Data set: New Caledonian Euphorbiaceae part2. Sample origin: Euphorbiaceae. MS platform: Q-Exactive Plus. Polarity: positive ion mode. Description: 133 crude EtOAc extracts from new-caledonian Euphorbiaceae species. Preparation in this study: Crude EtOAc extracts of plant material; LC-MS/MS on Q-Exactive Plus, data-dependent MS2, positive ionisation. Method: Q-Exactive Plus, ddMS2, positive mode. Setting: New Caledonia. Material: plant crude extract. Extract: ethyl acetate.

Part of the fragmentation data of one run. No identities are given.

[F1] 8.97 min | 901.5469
545.218 : 999
573.213 : 577
499.214 : 203
546.222 : 201
529.223 : 196
517.224 : 180
527.207 : 162
605.239 : 153
501.230 : 135
574.216 : 117

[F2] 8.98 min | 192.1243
192.124 : 999
149.082 : 571
110.072 : 474
151.098 : 423
109.076 : 420
175.098 : 393
150.102 : 387
134.071 : 199
112.087 : 192
68.050 : 166

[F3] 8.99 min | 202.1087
161.082 : 999
202.109 : 180
120.056 : 168
162.089 : 63
93.045 : 58
134.071 : 51
79.030 : 45
179.093 : 45
175.098 : 44
121.064 : 42

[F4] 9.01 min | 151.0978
151.098 : 999
111.079 : 670
110.072 : 514
109.076 : 180
124.087 : 173
134.071 : 132
68.050 : 126
69.045 : 120
83.061 : 105
84.056 : 78

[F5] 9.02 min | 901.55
545.218 : 999
573.213 : 599
546.222 : 223
499.212 : 222
529.224 : 187
605.238 : 180
517.223 : 177
527.208 : 159
501.232 : 148
574.215 : 134

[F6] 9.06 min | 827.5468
549.249 : 999
521.255 : 475
548.241 : 339
550.253 : 181
475.212 : 172
522.257 : 99
476.217 : 83
461.196 : 80
503.243 : 72
493.259 : 71

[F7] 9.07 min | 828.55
549.249 : 999
550.253 : 537
521.254 : 450
548.241 : 300
522.258 : 252
476.216 : 113
475.211 : 107
503.243 : 80
551.256 : 59
493.260 : 58

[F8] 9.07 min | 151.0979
151.098 : 999
111.079 : 716
110.072 : 506
109.076 : 166
124.087 : 160
68.050 : 138
134.071 : 113
69.045 : 105
83.061 : 94
67.030 : 91

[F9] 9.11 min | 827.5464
549.249 : 999
521.255 : 492
548.242 : 351
550.253 : 222
475.212 : 182
522.258 : 101
476.217 : 79
493.259 : 73
503.245 : 73
461.196 : 68

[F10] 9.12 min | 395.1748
98.097 : 999
311.117 : 468
182.154 : 149
312.119 : 47
89.060 : 40

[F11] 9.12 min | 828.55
549.249 : 999
550.252 : 520
521.254 : 451
548.241 : 292
522.258 : 246
475.212 : 137
476.217 : 105
493.260 : 76
58.066 : 59
551.257 : 57

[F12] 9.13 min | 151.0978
151.098 : 999
111.079 : 760
110.072 : 506
124.087 : 178
109.076 : 165
68.050 : 143
134.071 : 121
69.045 : 113
83.061 : 105
67.030 : 89

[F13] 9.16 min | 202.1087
161.082 : 999
202.109 : 166
120.056 : 163
93.045 : 62
162.088 : 58
179.093 : 55
79.030 : 48
121.064 : 42

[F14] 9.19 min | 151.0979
151.098 : 999
111.079 : 743
110.072 : 500
109.076 : 185
124.087 : 182
134.071 : 124
68.050 : 122
83.061 : 109
69.045 : 101
67.030 : 97

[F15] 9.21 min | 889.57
532.242 : 999
531.239 : 574
560.237 : 492
504.247 : 349
516.247 : 345
592.263 : 307
533.246 : 303
559.234 : 284
550.252 : 270
486.238 : 242

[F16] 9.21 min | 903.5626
538.257 : 999
503.244 : 773
537.250 : 743
565.244 : 703
521.255 : 424
547.233 : 222
504.248 : 218
539.261 : 196
566.248 : 194
493.262 : 164

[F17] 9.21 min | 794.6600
794.657 : 999
509.383 : 25
510.386 : 8
651.538 : 6
229.993 : 5

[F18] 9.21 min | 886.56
531.239 : 999
559.234 : 515
503.244 : 431
591.260 : 326
515.244 : 300
549.250 : 259
485.233 : 225
547.234 : 217
609.270 : 130
548.240 : 129

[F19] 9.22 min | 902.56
503.244 : 999
538.257 : 901
565.244 : 863
537.250 : 789
521.255 : 489
547.234 : 231
493.261 : 176
607.255 : 131
465.228 : 131
581.276 : 101

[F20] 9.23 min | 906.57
539.259 : 999
538.254 : 661
540.263 : 577
504.247 : 487
567.251 : 447
566.247 : 421
505.251 : 410
522.258 : 294
523.261 : 248
503.244 : 204

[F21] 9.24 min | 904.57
538.256 : 999
503.244 : 638
537.250 : 573
565.245 : 547
539.261 : 423
566.248 : 365
504.248 : 359
521.255 : 348
522.258 : 202
547.234 : 180

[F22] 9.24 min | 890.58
532.242 : 999
533.246 : 935
561.241 : 542
560.237 : 524
531.239 : 374
504.248 : 359
517.251 : 350
516.247 : 336
505.252 : 328
592.263 : 310

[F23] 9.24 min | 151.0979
151.098 : 999
111.079 : 711
110.072 : 517
124.087 : 186
109.076 : 155
68.050 : 124
69.045 : 123
134.071 : 117
67.030 : 104
83.061 : 96

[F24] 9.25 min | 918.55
551.267 : 999
552.273 : 797
535.234 : 623
519.243 : 591
537.252 : 409
536.240 : 402
475.212 : 345
553.249 : 322
503.251 : 266
547.236 : 249

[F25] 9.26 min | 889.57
532.243 : 999
531.240 : 516
560.238 : 482
516.248 : 372
504.249 : 331
533.246 : 312
592.264 : 286
559.235 : 285
550.254 : 268
486.239 : 227

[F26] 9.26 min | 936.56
565.245 : 999
503.248 : 735
566.251 : 642
519.241 : 559
491.204 : 383
520.249 : 312
537.243 : 308
493.220 : 303
564.236 : 302
536.243 : 301

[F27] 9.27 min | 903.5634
538.257 : 999
503.244 : 736
565.245 : 666
537.250 : 641
521.256 : 423
504.248 : 243
566.249 : 223
547.234 : 216
539.261 : 183
493.263 : 134

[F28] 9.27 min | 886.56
531.240 : 999
559.234 : 518
503.245 : 410
591.260 : 340
515.245 : 327
549.250 : 263
485.234 : 230
547.234 : 149
521.260 : 124
609.271 : 124

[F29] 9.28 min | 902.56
503.245 : 999
538.258 : 917
565.245 : 859
537.251 : 747
521.256 : 480
547.234 : 251
493.263 : 167
465.229 : 137
607.256 : 129
466.237 : 101

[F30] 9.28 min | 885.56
547.235 : 999
503.245 : 814
607.256 : 327
579.261 : 301
501.229 : 201
548.241 : 164
549.250 : 154
475.209 : 121
534.226 : 115
531.240 : 112

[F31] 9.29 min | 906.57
539.259 : 999
540.264 : 655
538.255 : 652
504.248 : 541
567.251 : 491
566.248 : 476
505.251 : 452
522.258 : 310
503.244 : 258
523.262 : 253

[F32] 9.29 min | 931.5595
547.235 : 999
575.230 : 473
607.256 : 445
503.248 : 385
531.241 : 294
548.238 : 287
635.250 : 247
501.229 : 236
519.240 : 187
557.219 : 179

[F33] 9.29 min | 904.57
538.257 : 999
503.245 : 640
565.245 : 580
537.251 : 544
539.261 : 413
566.249 : 355
504.248 : 345
521.256 : 338
547.234 : 197
522.260 : 192

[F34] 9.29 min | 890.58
532.243 : 999
533.246 : 943
561.241 : 525
560.237 : 459
504.248 : 384
516.248 : 367
531.240 : 357
505.252 : 312
517.251 : 310
593.267 : 297

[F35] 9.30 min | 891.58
533.246 : 999
532.243 : 710
534.249 : 681
561.241 : 482
562.244 : 404
517.251 : 378
505.251 : 349
593.267 : 311
560.237 : 303
516.247 : 301

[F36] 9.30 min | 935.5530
565.246 : 999
519.243 : 646
491.202 : 428
503.251 : 428
623.251 : 387
501.231 : 313
551.230 : 294
492.212 : 286
563.231 : 237
537.220 : 229

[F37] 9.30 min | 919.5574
547.235 : 999
552.273 : 658
607.257 : 599
503.249 : 590
553.275 : 436
519.243 : 434
536.241 : 405
641.261 : 401
535.235 : 395
563.230 : 395

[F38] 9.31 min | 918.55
551.268 : 999
552.273 : 793
547.235 : 471
535.236 : 385
607.256 : 354
519.245 : 253
475.213 : 224
563.230 : 220
503.250 : 218
536.239 : 204

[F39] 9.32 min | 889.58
532.242 : 999
531.239 : 547
560.237 : 525
516.247 : 337
504.248 : 336
533.246 : 303
592.263 : 288
559.234 : 273
550.253 : 269
515.243 : 219

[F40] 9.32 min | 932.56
547.234 : 999
548.238 : 588
575.229 : 449
607.255 : 377
503.250 : 352
501.230 : 273
531.240 : 271
576.232 : 252
608.258 : 245
519.242 : 195

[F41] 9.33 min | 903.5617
538.257 : 999
503.244 : 758
565.244 : 728
537.250 : 659
521.255 : 426
547.233 : 243
504.248 : 184
566.247 : 181
539.262 : 160
493.265 : 140

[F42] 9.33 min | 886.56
531.239 : 999
559.234 : 516
503.244 : 386
591.260 : 324
515.244 : 318
549.249 : 250
485.233 : 229
547.233 : 133
521.260 : 122
609.270 : 117

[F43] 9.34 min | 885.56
547.235 : 999
503.245 : 795
607.256 : 319
579.261 : 280
501.230 : 203
549.251 : 176
548.242 : 152
475.211 : 134
531.241 : 122
534.227 : 118

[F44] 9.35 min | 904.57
538.258 : 999
503.246 : 631
565.246 : 588
537.251 : 559
566.249 : 397
539.262 : 394
504.249 : 378
521.257 : 343
547.235 : 220
522.261 : 187

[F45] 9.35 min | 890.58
532.244 : 999
533.247 : 939
561.242 : 527
560.238 : 497
516.248 : 374
504.249 : 351
531.241 : 344
505.252 : 321
593.267 : 313
486.240 : 299

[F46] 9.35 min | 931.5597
547.236 : 999
575.231 : 458
607.257 : 420
503.248 : 358
501.231 : 260
548.240 : 259
635.250 : 249
531.242 : 240
519.242 : 154
529.226 : 152

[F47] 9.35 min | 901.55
565.246 : 999
503.251 : 749
519.241 : 617
491.202 : 430
501.234 : 331
529.225 : 299
563.230 : 289
517.226 : 277
564.238 : 227
537.258 : 226

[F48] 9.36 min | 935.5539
565.247 : 999
519.243 : 613
491.204 : 455
623.251 : 453
551.232 : 343
501.232 : 321
493.223 : 308
503.242 : 307
492.215 : 275
563.229 : 251

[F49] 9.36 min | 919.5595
547.236 : 999
607.256 : 709
503.251 : 542
641.260 : 467
613.266 : 464
579.263 : 440
548.242 : 436
563.229 : 394
267.149 : 345
268.158 : 285

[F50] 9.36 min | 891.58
533.247 : 999
534.249 : 791
532.244 : 705
561.242 : 526
562.244 : 425
517.251 : 371
560.238 : 340
505.252 : 326
551.257 : 297
593.267 : 294

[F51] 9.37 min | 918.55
547.234 : 999
551.268 : 935
607.255 : 767
552.274 : 685
503.250 : 503
563.228 : 448
641.260 : 433
579.263 : 401
613.265 : 374
535.236 : 367

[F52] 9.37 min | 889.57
532.243 : 999
531.240 : 577
560.238 : 498
504.249 : 345
516.248 : 336
533.247 : 326
592.264 : 308
559.235 : 292
550.254 : 274
486.240 : 255

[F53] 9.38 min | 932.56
547.235 : 999
548.239 : 634
607.256 : 464
575.230 : 456
503.250 : 393
531.241 : 309
576.234 : 268
501.231 : 267
635.251 : 249
608.260 : 238

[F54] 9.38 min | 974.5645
531.241 : 999
591.263 : 511
559.236 : 463
532.245 : 381
503.252 : 366
565.251 : 327
592.266 : 311
549.253 : 306
87.092 : 265
519.246 : 261

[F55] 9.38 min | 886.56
531.241 : 999
559.235 : 526
503.246 : 400
515.246 : 315
591.262 : 312
549.251 : 246
485.235 : 232
547.235 : 139
521.260 : 125
609.272 : 122

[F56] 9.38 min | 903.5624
565.246 : 999
538.259 : 997
503.247 : 842
537.252 : 751
521.258 : 439
566.249 : 401
547.236 : 361
519.241 : 355
504.253 : 271
491.203 : 244

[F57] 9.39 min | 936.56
565.248 : 999
519.243 : 664
566.250 : 481
492.213 : 480
491.204 : 465
551.230 : 401
501.233 : 400
493.221 : 367
520.245 : 341
623.251 : 340

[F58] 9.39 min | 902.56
565.245 : 999
503.248 : 732
537.252 : 516
538.257 : 498
519.240 : 480
491.202 : 374
547.234 : 280
501.231 : 235
521.261 : 235
492.210 : 227

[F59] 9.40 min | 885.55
547.235 : 999
503.245 : 824
607.256 : 341
579.261 : 301
501.230 : 205
549.251 : 183
548.242 : 158
531.240 : 136
475.210 : 133
534.227 : 120

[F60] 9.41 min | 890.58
533.245 : 999
532.242 : 969
561.240 : 557
560.237 : 515
516.247 : 401
504.247 : 391
531.239 : 357
505.251 : 338
593.266 : 323
517.251 : 321

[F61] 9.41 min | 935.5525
565.246 : 999
519.242 : 598
491.205 : 473
623.252 : 430
551.231 : 311
564.239 : 288
501.233 : 271
563.231 : 260
503.242 : 249
492.215 : 245

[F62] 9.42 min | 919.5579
547.235 : 999
607.257 : 639
503.249 : 592
563.230 : 345
641.262 : 327
579.263 : 302
517.228 : 265
519.245 : 251
311.295 : 247
536.241 : 238

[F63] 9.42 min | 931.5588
547.235 : 999
575.230 : 521
607.256 : 440
503.250 : 316
531.241 : 306
635.252 : 288
548.239 : 272
501.231 : 207
519.241 : 176
557.219 : 176

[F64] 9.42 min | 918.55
547.235 : 999
607.256 : 803
503.250 : 567
563.229 : 567
551.273 : 504
579.264 : 439
552.275 : 405
597.234 : 337
641.259 : 313
517.229 : 304

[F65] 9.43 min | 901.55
565.245 : 999
519.240 : 748
503.240 : 554
491.200 : 550
529.225 : 438
501.232 : 436
517.225 : 430
563.229 : 401
499.214 : 300
623.250 : 273

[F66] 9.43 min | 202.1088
161.082 : 999
120.056 : 165
202.109 : 142
179.093 : 56
134.072 : 55
162.089 : 53
93.045 : 52
79.030 : 44
121.064 : 41
175.098 : 40

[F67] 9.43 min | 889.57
532.243 : 999
531.240 : 546
560.238 : 531
516.248 : 369
504.248 : 330
533.246 : 320
592.264 : 309
559.234 : 260
550.253 : 247
486.240 : 239

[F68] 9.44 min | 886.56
531.239 : 999
559.234 : 527
503.244 : 407
591.260 : 329
515.245 : 319
549.250 : 254
485.234 : 241
547.234 : 149
609.271 : 125
521.260 : 117

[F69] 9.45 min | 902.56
565.245 : 999
503.246 : 867
538.258 : 756
537.251 : 718
521.258 : 344
547.234 : 320
519.240 : 283
607.255 : 188
491.202 : 185
501.230 : 173

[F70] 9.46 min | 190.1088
149.082 : 999
148.087 : 713
190.108 : 697
107.061 : 534
150.089 : 287
80.050 : 273
173.082 : 220
163.098 : 207
122.072 : 201
108.056 : 197

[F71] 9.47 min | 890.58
532.242 : 999
533.246 : 889
561.240 : 562
560.237 : 480
516.247 : 392
504.247 : 373
531.239 : 311
593.266 : 306
505.252 : 301
517.251 : 295

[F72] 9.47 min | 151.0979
151.098 : 999
111.079 : 767
110.072 : 476
124.087 : 167
109.076 : 159
68.050 : 114
134.071 : 112
83.061 : 92
84.056 : 76
67.030 : 76

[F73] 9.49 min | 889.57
532.242 : 999
531.239 : 582
560.237 : 529
516.247 : 357
504.248 : 333
592.263 : 328
533.246 : 289
559.234 : 280
550.253 : 275
486.239 : 255

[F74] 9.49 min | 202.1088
161.082 : 999
120.056 : 162
202.109 : 161
162.088 : 54
179.093 : 53
93.045 : 51
79.030 : 46
134.071 : 41

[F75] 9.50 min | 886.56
531.239 : 999
559.233 : 516
503.244 : 439
591.259 : 326
515.244 : 316
549.249 : 257
485.233 : 216
547.233 : 203
521.259 : 128
548.239 : 124

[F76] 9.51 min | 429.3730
165.091 : 999
57.071 : 151
163.112 : 147
71.086 : 145
177.091 : 121
191.107 : 112
205.122 : 112
311.294 : 111
164.083 : 110
149.096 : 101

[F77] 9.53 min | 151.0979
151.098 : 999
111.079 : 738
110.072 : 455
124.087 : 174
109.076 : 160
68.050 : 107
134.071 : 102
83.061 : 90
69.045 : 88
67.030 : 81

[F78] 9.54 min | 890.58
532.242 : 999
533.246 : 950
560.237 : 496
561.240 : 476
531.239 : 375
504.248 : 349
516.247 : 348
517.251 : 340
505.251 : 338
486.238 : 287

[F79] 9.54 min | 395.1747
98.097 : 999
311.117 : 448
182.154 : 149
312.121 : 46

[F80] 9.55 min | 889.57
532.242 : 999
531.239 : 564
560.237 : 538
516.247 : 352
504.248 : 331
533.246 : 317
592.263 : 305
559.233 : 273
550.252 : 260
486.238 : 257

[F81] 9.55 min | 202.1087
161.082 : 999
202.109 : 208
120.056 : 174
93.045 : 66
162.088 : 64
179.093 : 61
134.071 : 58
79.030 : 58
175.098 : 54
121.064 : 48

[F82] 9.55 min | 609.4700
609.470 : 999
311.294 : 181
531.238 : 81
515.244 : 53
559.234 : 50
550.256 : 34
485.234 : 34
532.242 : 29
89.060 : 22
549.248 : 22

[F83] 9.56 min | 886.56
531.239 : 999
559.234 : 538
503.244 : 434
591.260 : 338
515.244 : 323
549.249 : 263
485.234 : 219
547.233 : 185
609.270 : 131
521.259 : 120

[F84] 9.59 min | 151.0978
151.098 : 999
111.079 : 752
110.072 : 509
109.077 : 165
124.087 : 161
134.071 : 117
69.045 : 111
68.050 : 106
83.061 : 94
67.030 : 92

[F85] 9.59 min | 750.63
750.632 : 999
465.357 : 17
466.360 : 7
311.296 : 5
87.092 : 5

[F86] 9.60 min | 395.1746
98.097 : 999
311.117 : 503
182.154 : 169
312.120 : 48

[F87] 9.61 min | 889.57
532.242 : 999
531.239 : 555
560.237 : 542
504.248 : 358
516.247 : 354
533.245 : 316
592.263 : 304
550.252 : 284
559.234 : 253
486.239 : 241

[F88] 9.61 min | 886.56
531.239 : 999
559.234 : 506
503.244 : 463
515.244 : 322
591.260 : 308
549.250 : 269
547.233 : 231
485.233 : 208
548.240 : 135
521.261 : 125

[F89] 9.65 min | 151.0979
151.098 : 999
111.079 : 801
110.072 : 484
124.087 : 169
109.076 : 147
68.050 : 108
69.045 : 106
134.071 : 106
83.061 : 88
67.030 : 84

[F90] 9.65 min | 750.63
750.632 : 999
465.354 : 12
65.595 : 11

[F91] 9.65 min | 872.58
593.275 : 999
533.254 : 925
594.278 : 541
534.258 : 501
592.267 : 265
460.222 : 133
459.217 : 121
595.282 : 63
461.228 : 58
535.262 : 55

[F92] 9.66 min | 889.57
532.242 : 999
531.239 : 567
560.237 : 500
504.248 : 363
550.253 : 354
516.248 : 339
592.264 : 329
533.246 : 295
503.243 : 292
486.240 : 257

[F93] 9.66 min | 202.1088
161.082 : 999
202.108 : 188
120.056 : 172
162.088 : 66
93.045 : 63
179.093 : 57
79.030 : 53
134.071 : 47
121.064 : 44

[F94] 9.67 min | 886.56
531.239 : 999
503.244 : 570
559.234 : 537
549.250 : 377
591.260 : 373
515.244 : 329
547.234 : 269
609.270 : 250
485.234 : 220
521.259 : 185

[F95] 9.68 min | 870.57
533.255 : 999
593.275 : 921
592.268 : 359
459.217 : 191
531.239 : 117
519.239 : 110
460.224 : 91
532.244 : 66
591.260 : 47
492.252 : 44

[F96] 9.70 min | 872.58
593.275 : 999
533.255 : 911
594.279 : 532
534.258 : 521
592.268 : 257
460.222 : 123
459.218 : 119
595.282 : 73
461.231 : 62
535.261 : 62

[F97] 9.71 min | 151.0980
151.098 : 999
111.079 : 819
110.072 : 479
124.087 : 164
109.076 : 156
134.071 : 112
68.050 : 105
83.061 : 99
67.030 : 90
69.045 : 84

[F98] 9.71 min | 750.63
750.635 : 999
63.960 : 80
465.355 : 10
95.086 : 7
85.076 : 6

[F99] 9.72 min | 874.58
594.278 : 999
595.282 : 933
534.258 : 924
535.261 : 894
593.273 : 395
533.254 : 322
596.285 : 260
536.264 : 184
461.226 : 148
460.222 : 141

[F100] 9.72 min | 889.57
532.242 : 999
550.253 : 857
504.248 : 753
610.273 : 651
560.237 : 608
592.263 : 598
549.248 : 596
531.239 : 585
503.244 : 529
551.257 : 403
